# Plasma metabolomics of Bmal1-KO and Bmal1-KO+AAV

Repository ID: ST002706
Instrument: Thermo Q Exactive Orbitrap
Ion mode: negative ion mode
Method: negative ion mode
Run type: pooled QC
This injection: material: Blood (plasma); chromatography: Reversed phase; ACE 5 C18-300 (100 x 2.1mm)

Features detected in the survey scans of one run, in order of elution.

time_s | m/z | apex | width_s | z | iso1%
66 | 425.004 | 3.8e4 | 3 | - | -
66 | 579.065 | 3.1e4 | 2 | - | -
66 | 357.042 | 2.9e4 | 3 | - | -
66 | 418.987 | 2.5e4 | 3 | - | -
67 | 365.014 | 4.4e4 | 3 | - | -
67 | 386.997 | 3.7e4 | 3 | - | -
67 | 166.018 | 3.2e4 | 3 | - | -
67 | 335.023 | 2.6e4 | 3 | 1 | 29
67 | 158.046 | 2.1e4 | 2 | - | -
67 | 182.013 | 1.9e4 | 3 | - | -
67 | 174.002 | 2.9e4 | 4 | - | -
67 | 146.983 | 2.6e4 | 6 | - | -
68 | 196.072 | 1.0e5 | 3 | 1 | 10
68 | 239.903 | 2.4e4 | 49 | - | -
68 | 264.060 | 2.0e4 | 3 | - | -
69 | 133.014 | 1.4e5 | 3 | - | -
69 | 248.919 | 2.0e4 | 13 | - | -
70 | 186.929 | 4.5e4 | 29 | - | -
70 | 141.049 | 3.0e4 | 3 | - | -
70 | 129.976 | 8.2e4 | 5 | - | -
70 | 83.036 | 2.3e4 | 15 | - | -
71 | 116.928 | 5.8e4 | 72 | - | -
71 | 201.049 | 4.9e4 | 2 | - | -
71 | 174.030 | 4.0e4 | 3 | - | -
71 | 132.868 | 1.3e5 | 19 | - | -
71 | 134.865 | 1.1e5 | 19 | - | -
71 | 349.119 | 5.3e4 | 1 | - | -
71 | 420.193 | 4.8e4 | 1 | - | -
71 | 136.863 | 4.6e4 | 19 | - | -
72 | 262.002 | 7.9e4 | 3 | 1 | 8
72 | 230.052 | 3.7e4 | 3 | - | -
72 | 168.085 | 2.3e4 | 3 | - | -
72 | 252.046 | 1.0e5 | 2 | 1 | 8
72 | 246.029 | 6.0e4 | 3 | - | -
72 | 197.963 | 1.6e5 | 11 | - | -
72 | 270.009 | 2.8e4 | 3 | - | -
72 | 314.017 | 2.3e4 | 3 | - | -
73 | 264.934 | 2.7e4 | 5 | - | -
73 | 145.931 | 3.3e4 | 52 | - | -
73 | 93.007 | 3.3e4 | 5 | - | -
73 | 384.935 | 1.0e5 | 2 | - | -
73 | 86.986 | 2.0e4 | 4 | - | -
74 | 226.978 | 1.4e5 | 2 | - | -
74 | 520.909 | 6.0e4 | 1 | - | -
74 | 452.922 | 2.0e4 | 3 | - | -
75 | 84.990 | 5.0e4 | 51 | - | -
76 | 103.003 | 3.2e4 | 9 | - | -
76 | 196.010 | 2.9e4 | 3 | - | -
76 | 181.976 | 1.9e4 | 20 | - | -
76 | 170.942 | 8.8e4 | 70 | - | -
76 | 172.941 | 2.9e4 | 13 | - | -
76 | 101.981 | 2.8e4 | 9 | - | -
76 | 103.976 | 2.2e4 | 8 | - | -
77 | 158.046 | 7.5e4 | 3 | - | -
77 | 179.981 | 1.9e4 | 46 | - | -
77 | 196.072 | 5.6e4 | 3 | - | -
78 | 224.999 | 9.9e4 | 4 | - | -
78 | 90.027 | 3.5e4 | 7 | - | -
78 | 218.982 | 3.3e4 | 4 | - | -
78 | 160.025 | 2.0e4 | 4 | - | -
79 | 146.983 | 6.3e4 | 4 | - | -
79 | 231.931 | 9.9e4 | 68 | - | -
79 | 174.002 | 5.7e4 | 4 | - | -
79 | 201.038 | 3.6e4 | 3 | - | -
79 | 148.980 | 2.2e4 | 4 | - | -
79 | 248.919 | 2.0e4 | 44 | - | -
80 | 118.998 | 3.3e4 | 20 | - | -
80 | 128.960 | 5.6e4 | 70 | - | -
81 | 92.006 | 7.1e4 | 9 | - | -
81 | 133.014 | 4.3e4 | 4 | - | -
81 | 149.009 | 3.0e4 | 3 | - | -
81 | 105.019 | 4.8e4 | 3 | - | -
81 | 149.937 | 4.7e4 | 62 | - | -
81 | 188.933 | 3.0e4 | 62 | - | -
81 | 162.077 | 1.9e4 | 46 | - | -
81 | 92.006 | 6.2e4 | 3 | - | -
81 | 119.035 | 4.2e4 | 3 | - | -
81 | 93.007 | 3.5e4 | 7 | - | -
82 | 102.948 | 5.6e4 | 63 | - | -
82 | 240.911 | 2.5e4 | 60 | - | -
82 | 192.928 | 3.6e4 | 61 | - | -
82 | 131.082 | 3.5e4 | 2 | - | -
82 | 224.065 | 7.1e4 | 3 | 1 | 4
82 | 157.062 | 4.7e4 | 2 | - | -
84 | 100.004 | 7.3e4 | 64 | - | -
85 | 242.943 | 1.5e5 | 61 | - | -
85 | 92.006 | 6.6e4 | 2 | - | -
86 | 72.992 | 5.5e4 | 48 | - | -
86 | 258.916 | 4.6e4 | 60 | - | -
86 | 193.926 | 3.4e4 | 62 | - | -
88 | 226.966 | 6.3e4 | 62 | - | -
89 | 146.046 | 8.1e4 | 3 | 1 | 4
89 | 178.949 | 3.4e4 | 61 | - | -
89 | 214.033 | 2.1e4 | 3 | - | -
89 | 146.923 | 4.8e4 | 63 | - | -
90 | 224.999 | 3.0e4 | 6 | - | -
91 | 387.064 | 2.8e4 | 2 | - | -
91 | 301.981 | 2.0e4 | 3 | - | -
91 | 206.002 | 1.7e5 | 3 | 1 | 7
91 | 220.939 | 9.2e4 | 64 | 1 | 9
91 | 260.057 | 5.4e4 | 3 | - | -
91 | 516.109 | 5.3e4 | 2 | 1 | 28
91 | 352.006 | 5.2e4 | 3 | - | -
91 | 413.063 | 4.2e4 | 2 | 1 | 20
91 | 619.154 | 3.6e4 | 2 | 1 | 37
91 | 345.988 | 3.4e4 | 4 | - | -
91 | 232.005 | 2.7e4 | 3 | - | -
91 | 100.040 | 2.5e4 | 2 | - | -
91 | 246.041 | 1.9e4 | 2 | - | -
92 | 278.001 | 1.1e5 | 3 | 1 | 7
92 | 293.974 | 8.0e4 | 3 | 1 | 10
92 | 262.024 | 4.3e4 | 3 | - | -
92 | 419.993 | 2.1e4 | 3 | - | -
93 | 207.051 | 2.2e4 | 71 | - | -
95 | 161.045 | 4.2e4 | 73 | - | -
95 | 294.953 | 1.9e4 | 27 | - | -
95 | 90.027 | 1.9e4 | 2 | - | -
95 | 130.983 | 6.6e4 | 62 | - | -
95 | 378.918 | 2.2e4 | 27 | - | -
96 | 92.007 | 6.8e4 | 8 | - | -
96 | 326.903 | 2.3e4 | 27 | - | -
97 | 164.957 | 4.6e4 | 61 | - | -
98 | 146.961 | 9.1e4 | 63 | 1 | 4
98 | 175.959 | 4.8e4 | 62 | - | -
98 | 90.027 | 2.1e4 | 2 | - | -
98 | 148.918 | 2.0e4 | 62 | - | -
98 | 310.931 | 4.3e4 | 54 | - | -
98 | 83.036 | 2.6e4 | 42 | - | -
98 | 127.015 | 2.1e4 | 46 | - | -
99 | 89.991 | 8.3e4 | 64 | - | -
100 | 316.947 | 5.9e4 | 51 | - | -
100 | 159.979 | 5.6e4 | 62 | - | -
100 | 187.942 | 4.5e4 | 63 | - | -
100 | 147.030 | 5.2e4 | 4 | 1 | 4
101 | 116.983 | 3.6e4 | 71 | - | -
101 | 140.986 | 6.9e4 | 70 | - | -
102 | 176.961 | 2.2e4 | 62 | - | -
102 | 92.007 | 7.1e4 | 10 | - | -
103 | 142.996 | 3.0e4 | 44 | - | -
104 | 119.035 | 1.5e5 | 3 | - | -
104 | 160.976 | 6.1e4 | 62 | - | -
104 | 187.022 | 2.6e4 | 3 | - | -
104 | 129.976 | 8.6e4 | 43 | - | -
105 | 168.999 | 2.7e4 | 3 | - | -
106 | 171.020 | 4.3e4 | 73 | - | -
106 | 167.039 | 2.5e4 | 3 | - | -
106 | 307.044 | 2.5e4 | 3 | - | -
106 | 219.008 | 2.0e4 | 6 | - | -
106 | 317.073 | 1.0e5 | 3 | 1 | 13
106 | 156.975 | 4.7e4 | 62 | - | -
106 | 137.024 | 3.4e4 | 71 | - | -
106 | 217.012 | 3.2e4 | 3 | - | -
106 | 90.027 | 2.2e4 | 22 | - | -
106 | 227.042 | 5.9e4 | 3 | - | -
108 | 85.029 | 1.9e4 | 2 | - | -
109 | 100.985 | 4.4e4 | 62 | - | -
109 | 90.992 | 3.9e4 | 48 | - | -
110 | 258.091 | 3.8e4 | 4 | 1 | 9
110 | 116.035 | 2.0e4 | 9 | - | -
110 | 294.068 | 3.4e4 | 3 | 1 | 9
112 | 115.003 | 4.1e4 | 4 | - | -
112 | 93.007 | 3.5e4 | 35 | - | -
113 | 92.006 | 6.3e4 | 3 | - | -
113 | 117.056 | 4.5e4 | 72 | - | -
113 | 92.974 | 2.2e4 | 4 | - | -
114 | 103.040 | 5.4e4 | 72 | - | -
115 | 92.006 | 6.4e4 | 2 | - | -
115 | 99.008 | 3.4e4 | 7 | - | -
115 | 131.035 | 2.6e4 | 68 | - | -
116 | 100.004 | 5.4e4 | 4 | - | -
116 | 131.071 | 2.4e4 | 70 | - | -
117 | 127.040 | 2.1e4 | 70 | - | -
117 | 89.991 | 7.7e4 | 10 | - | -
117 | 100.004 | 5.7e4 | 4 | - | -
117 | 357.924 | 4.1e4 | 23 | 1 | 16
118 | 261.941 | 5.6e4 | 21 | - | -
118 | 196.022 | 9.9e4 | 3 | - | -
119 | 146.966 | 4.4e4 | 41 | - | -
119 | 185.993 | 1.9e4 | 3 | - | -
119 | 119.947 | 5.3e4 | 29 | - | -
119 | 161.962 | 3.7e4 | 19 | - | -
120 | 160.842 | 8.4e4 | 1 | - | -
120 | 162.839 | 8.4e4 | 1 | - | -
120 | 245.946 | 4.9e4 | 21 | - | -
120 | 370.958 | 2.5e4 | 13 | - | -
120 | 164.836 | 2.5e4 | 1 | - | -
120 | 170.833 | 2.2e4 | 1 | - | -
120 | 287.941 | 2.2e4 | 14 | - | -
120 | 348.976 | 8.5e4 | 5 | 1 | 10
120 | 270.960 | 5.3e4 | 5 | - | -
120 | 470.973 | 2.2e4 | 1 | - | -
120 | 364.941 | 2.0e4 | 7 | - | -
120 | 248.978 | 1.1e5 | 2 | - | -
120 | 448.992 | 8.8e4 | 2 | - | -
120 | 92.006 | 7.9e4 | 7 | - | -
120 | 296.963 | 3.1e4 | 1 | - | -
121 | 294.993 | 6.6e4 | 1 | - | -
121 | 342.959 | 5.4e4 | 2 | - | -
121 | 144.959 | 5.3e4 | 2 | - | -
121 | 93.007 | 4.2e4 | 2 | - | -
121 | 154.984 | 3.3e4 | 2 | - | -
121 | 663.001 | 3.0e4 | 1 | - | -
121 | 276.928 | 6.8e4 | 1 | - | -
121 | 170.961 | 3.7e4 | 1 | - | -
121 | 232.987 | 1.8e5 | 2 | - | -
121 | 217.016 | 1.4e5 | 2 | - | -
121 | 285.942 | 8.2e4 | 2 | - | -
121 | 442.978 | 8.1e4 | 1 | - | -
121 | 290.939 | 5.0e4 | 13 | - | -
121 | 457.940 | 7.9e4 | 1 | - | -
121 | 219.010 | 6.9e4 | 1 | - | -
121 | 458.947 | 8.9e4 | 3 | - | -
122 | 310.968 | 1.2e5 | 9 | - | -
122 | 302.996 | 1.6e5 | 2 | - | -
122 | 408.008 | 1.1e5 | 1 | - | -
122 | 423.002 | 4.3e4 | 1 | - | -
122 | 833.046 | 8.6e4 | 2 | - | -
122 | 190.769 | 1.3e5 | 2 | - | -
123 | 614.024 | 1.7e5 | 5 | - | -
123 | 408.035 | 1.7e5 | 1 | - | -
123 | 628.992 | 1.6e5 | 3 | - | -
124 | 650.974 | 8.9e4 | 7 | - | -
125 | 649.966 | 5.6e4 | 2 | - | -
126 | 458.948 | 1.1e5 | 1 | - | -
126 | 422.003 | 6.3e4 | 2 | - | -
126 | 234.983 | 1.8e5 | 5 | - | -
126 | 408.036 | 9.1e4 | 1 | - | -
126 | 89.991 | 1.1e5 | 3 | - | -
127 | 833.046 | 9.7e4 | 3 | - | -
127 | 428.987 | 7.4e4 | 4 | - | -
127 | 191.245 | 7.4e4 | 2 | - | -
127 | 214.005 | 1.2e5 | 6 | - | -
127 | 261.941 | 3.3e4 | 7 | - | -
127 | 448.946 | 2.4e4 | 1 | - | -
128 | 302.997 | 1.5e5 | 7 | - | -
128 | 217.016 | 1.4e5 | 6 | - | -
128 | 260.010 | 1.3e5 | 5 | - | -
128 | 428.014 | 1.0e5 | 3 | - | -
128 | 457.940 | 6.5e4 | 2 | - | -
128 | 294.993 | 6.4e4 | 7 | - | -
128 | 285.942 | 6.1e4 | 5 | - | -
128 | 219.010 | 4.5e4 | 2 | - | -
128 | 261.010 | 3.7e4 | 1 | - | -
128 | 442.979 | 7.2e4 | 3 | - | -
128 | 230.982 | 3.5e4 | 4 | - | -
128 | 289.936 | 1.6e5 | 8 | - | -
128 | 252.946 | 9.0e4 | 5 | - | -
128 | 312.927 | 6.8e4 | 7 | - | -
128 | 144.959 | 6.6e4 | 6 | - | -
128 | 290.943 | 5.1e4 | 2 | - | -
128 | 245.946 | 3.2e4 | 1 | - | -
128 | 448.992 | 1.1e5 | 6 | 1 | 12
128 | 276.928 | 7.0e4 | 6 | - | -
129 | 342.959 | 5.4e4 | 9 | - | -
129 | 169.011 | 5.3e4 | 6 | - | -
129 | 154.984 | 3.4e4 | 5 | - | -
129 | 296.953 | 3.5e4 | 2 | - | -
129 | 275.975 | 3.1e4 | 4 | - | -
129 | 260.983 | 3.3e4 | 4 | - | -
129 | 328.970 | 2.1e4 | 2 | - | -
129 | 248.978 | 1.5e5 | 10 | - | -
129 | 191.293 | 8.1e4 | 3 | - | -
129 | 190.742 | 7.7e4 | 1 | - | -
129 | 259.996 | 2.2e4 | 4 | - | -
130 | 296.964 | 3.5e4 | 5 | - | -
130 | 357.924 | 2.5e4 | 3 | - | -
130 | 470.973 | 2.0e4 | 6 | - | -
130 | 85.029 | 1.4e5 | 4 | - | -
130 | 96.969 | 1.3e5 | 4 | - | -
130 | 348.977 | 9.2e4 | 13 | - | -
130 | 92.006 | 9.4e4 | 10 | - | -
130 | 250.974 | 4.9e4 | 10 | - | -
130 | 190.749 | 3.5e4 | 2 | - | -
131 | 88.004 | 2.6e4 | 16 | - | -
131 | 270.960 | 6.5e4 | 13 | - | -
131 | 272.957 | 2.7e4 | 9 | - | -
132 | 90.027 | 2.5e4 | 11 | - | -
132 | 93.007 | 4.7e4 | 16 | - | -
132 | 96.969 | 1.3e5 | 1 | - | -
132 | 90.992 | 4.0e4 | 16 | - | -
133 | 72.992 | 6.1e4 | 8 | - | -
133 | 364.941 | 2.8e4 | 9 | - | -
134 | 151.040 | 2.2e4 | 15 | - | -
134 | 343.045 | 2.9e4 | 3 | - | -
135 | 370.958 | 3.4e4 | 14 | - | -
135 | 235.943 | 2.8e4 | 4 | - | -
135 | 115.003 | 2.0e4 | 5 | - | -
135 | 324.978 | 1.9e4 | 8 | - | -
135 | 92.006 | 6.7e4 | 4 | - | -
135 | 72.992 | 4.5e4 | 5 | - | -
135 | 281.949 | 2.0e4 | 4 | - | -
135 | 225.001 | 6.7e4 | 4 | - | -
135 | 252.996 | 6.7e4 | 4 | - | -
135 | 226.998 | 3.0e4 | 4 | - | -
135 | 164.836 | 2.8e4 | 4 | - | -
136 | 160.842 | 9.3e4 | 4 | - | -
136 | 162.839 | 9.0e4 | 4 | - | -
136 | 170.833 | 2.9e4 | 4 | - | -
136 | 164.927 | 5.3e4 | 15 | - | -
136 | 166.924 | 2.1e4 | 13 | - | -
137 | 119.947 | 5.5e4 | 10 | - | -
137 | 180.899 | 3.1e4 | 11 | - | -
137 | 192.928 | 2.8e4 | 15 | - | -
137 | 121.944 | 2.1e4 | 9 | - | -
138 | 171.028 | 2.0e4 | 5 | - | -
140 | 193.926 | 2.4e4 | 16 | - | -
140 | 96.969 | 1.5e5 | 12 | - | -
140 | 238.932 | 2.1e4 | 7 | - | -
140 | 100.985 | 4.4e4 | 17 | - | -
140 | 310.931 | 3.3e4 | 13 | - | -
140 | 179.936 | 3.3e4 | 15 | - | -
140 | 154.947 | 2.0e4 | 11 | - | -
141 | 127.015 | 1.9e4 | 14 | - | -
141 | 207.931 | 1.6e5 | 16 | - | -
141 | 102.956 | 1.5e5 | 13 | - | -
141 | 235.926 | 9.0e4 | 15 | 1 | 7
141 | 127.040 | 1.9e4 | 11 | - | -
142 | 240.911 | 1.9e4 | 12 | - | -
142 | 248.960 | 1.5e5 | 9 | 1 | 6
142 | 220.939 | 8.1e4 | 17 | - | -
142 | 104.954 | 5.7e4 | 12 | - | -
142 | 84.990 | 3.2e4 | 14 | - | -
142 | 328.032 | 2.0e4 | 3 | - | -
142 | 312.942 | 1.9e4 | 11 | - | -
142 | 316.947 | 4.3e4 | 9 | - | -
142 | 244.067 | 2.8e4 | 4 | - | -
142 | 239.903 | 1.9e4 | 9 | - | -
143 | 266.062 | 8.4e4 | 3 | 1 | 8
143 | 276.017 | 6.6e4 | 3 | 1 | 12
143 | 283.164 | 3.2e4 | 2 | - | -
143 | 83.036 | 2.7e4 | 7 | - | -
143 | 145.931 | 2.7e4 | 15 | - | -
143 | 334.049 | 2.1e4 | 3 | - | -
143 | 157.012 | 9.7e4 | 8 | - | -
143 | 228.959 | 4.5e4 | 12 | - | -
143 | 77.054 | 4.3e4 | 1 | - | -
143 | 256.954 | 4.2e4 | 9 | - | -
143 | 142.996 | 3.0e4 | 10 | - | -
143 | 215.065 | 9.1e4 | 3 | 1 | 6
143 | 188.046 | 6.3e4 | 3 | - | -
143 | 260.045 | 6.1e4 | 4 | 1 | 10
143 | 242.101 | 2.3e4 | 3 | - | -
143 | 230.956 | 2.0e4 | 10 | - | -
143 | 174.002 | 4.0e4 | 7 | - | -
144 | 146.966 | 5.9e4 | 9 | - | -
144 | 146.983 | 2.5e4 | 9 | - | -
144 | 162.839 | 4.4e4 | 1 | - | -
144 | 335.053 | 1.0e5 | 3 | 1 | 11
144 | 206.022 | 9.8e4 | 3 | - | -
144 | 160.842 | 4.7e4 | 1 | - | -
144 | 131.090 | 4.5e4 | 4 | - | -
144 | 200.985 | 3.3e4 | 2 | - | -
145 | 357.035 | 4.4e4 | 3 | - | -
145 | 261.972 | 2.0e4 | 1 | - | -
145 | 176.978 | 2.6e4 | 1 | - | -
145 | 147.029 | 7.7e4 | 4 | - | -
145 | 265.966 | 2.9e4 | 4 | - | -
145 | 318.997 | 2.1e4 | 3 | - | -
145 | 233.021 | 2.0e4 | 3 | - | -
146 | 309.042 | 1.1e5 | 3 | - | -
146 | 287.060 | 1.1e5 | 3 | - | -
146 | 272.984 | 9.9e4 | 4 | - | -
146 | 80.974 | 7.4e4 | 19 | - | -
146 | 226.987 | 3.8e4 | 2 | - | -
146 | 379.017 | 3.6e4 | 2 | - | -
146 | 267.054 | 2.8e4 | 3 | - | -
146 | 82.971 | 2.6e4 | 2 | - | -
146 | 181.000 | 6.2e4 | 4 | - | -
146 | 303.024 | 4.6e4 | 2 | - | -
146 | 269.025 | 4.5e4 | 3 | - | -
146 | 228.976 | 4.2e4 | 4 | - | -
146 | 288.957 | 3.7e4 | 3 | - | -
146 | 179.003 | 1.5e5 | 4 | - | -
146 | 257.019 | 4.5e4 | 3 | - | -
146 | 251.002 | 4.4e4 | 4 | - | -
146 | 210.007 | 3.8e4 | 3 | - | -
146 | 237.972 | 3.2e4 | 3 | - | -
146 | 166.026 | 2.8e4 | 4 | - | -
146 | 279.001 | 1.5e5 | 5 | - | -
146 | 143.026 | 1.2e5 | 4 | - | -
146 | 92.007 | 7.6e4 | 9 | - | -
146 | 194.927 | 3.8e4 | 3 | - | -
146 | 76.048 | 1.2e5 | 3 | - | -
146 | 264.071 | 8.3e4 | 3 | - | -
146 | 188.025 | 7.2e4 | 4 | - | -
146 | 253.030 | 4.7e4 | 3 | - | -
146 | 237.013 | 4.7e4 | 4 | - | -
146 | 93.007 | 4.0e4 | 34 | - | -
146 | 199.028 | 3.8e4 | 4 | - | -
146 | 377.029 | 3.6e4 | 3 | - | -
146 | 181.023 | 2.7e4 | 2 | - | -
146 | 119.036 | 2.2e4 | 7 | - | -
147 | 80.974 | 8.2e4 | 211 | - | -
147 | 119.032 | 7.0e4 | 2 | - | -
147 | 220.958 | 3.0e4 | 3 | - | -
147 | 263.923 | 2.8e4 | 4 | - | -
147 | 340.971 | 2.7e4 | 3 | - | -
147 | 209.018 | 1.1e5 | 4 | - | -
147 | 222.096 | 1.0e5 | 4 | - | -
147 | 168.981 | 6.1e4 | 4 | - | -
